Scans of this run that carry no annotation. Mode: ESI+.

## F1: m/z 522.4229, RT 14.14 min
strong (>30%): 522.4238
medium (5-30%): 203.1808 169.1024 119.0851 129.0706 170.1069 250.1726 193.1005 173.1305 159.1203 155.0874 161.1318 134.1025 223.1451 431.3620 430.3575 145.1022 157.1012 196.1203 144.0955 197.1321 229.1834

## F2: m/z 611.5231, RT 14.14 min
strong (>30%): 611.5245
medium (5-30%): 299.0789 234.2825 107.0933 460.3709 608.5457 594.5828 519.3976 609.5013 608.5048 355.0651

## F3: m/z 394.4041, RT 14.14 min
strong (>30%): 394.4048
medium (5-30%): 150.0224

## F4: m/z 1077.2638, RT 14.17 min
strong (>30%): 1077.2643 355.0707 371.1029 357.0696 356.0684
medium (5-30%): 1075.3087 1074.2998 299.0629 359.0277 300.0602 266.9958 358.0681 360.0273 447.1196 287.0095 1073.2993 417.0372 361.0250 373.0891 537.3876 429.0897 285.0132

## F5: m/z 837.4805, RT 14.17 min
strong (>30%): 837.4785
medium (5-30%): 583.2493 581.2374 355.0743 299.0636 146.1164 834.6162 270.9896 615.4825 834.2263 759.4529 371.1002 583.4140 617.5036 267.8467 285.0097 339.2850 346.7351 835.6158 223.0596 445.1267 835.2139

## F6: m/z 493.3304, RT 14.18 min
strong (>30%): 493.3290
medium (5-30%): 254.1349 142.9397

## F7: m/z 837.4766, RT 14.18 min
strong (>30%): 837.4766
medium (5-30%): 583.2454 584.2519 313.2713 835.4616 581.2334 359.0323 270.9760 357.0674 223.0633 281.0428 311.2536 582.2454 355.0710 157.1259 146.1270 125.0927 285.0030 834.2226 356.0715 555.2139 759.4349

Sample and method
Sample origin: Cyanobacteria
MS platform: maXis
Study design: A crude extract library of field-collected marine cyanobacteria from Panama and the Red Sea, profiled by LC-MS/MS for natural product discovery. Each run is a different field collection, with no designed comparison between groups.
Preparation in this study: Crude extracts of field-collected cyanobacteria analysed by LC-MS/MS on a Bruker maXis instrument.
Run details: method: maXis LC-MS/MS; material: field-collected marine cyanobacteria crude extract
Dataset: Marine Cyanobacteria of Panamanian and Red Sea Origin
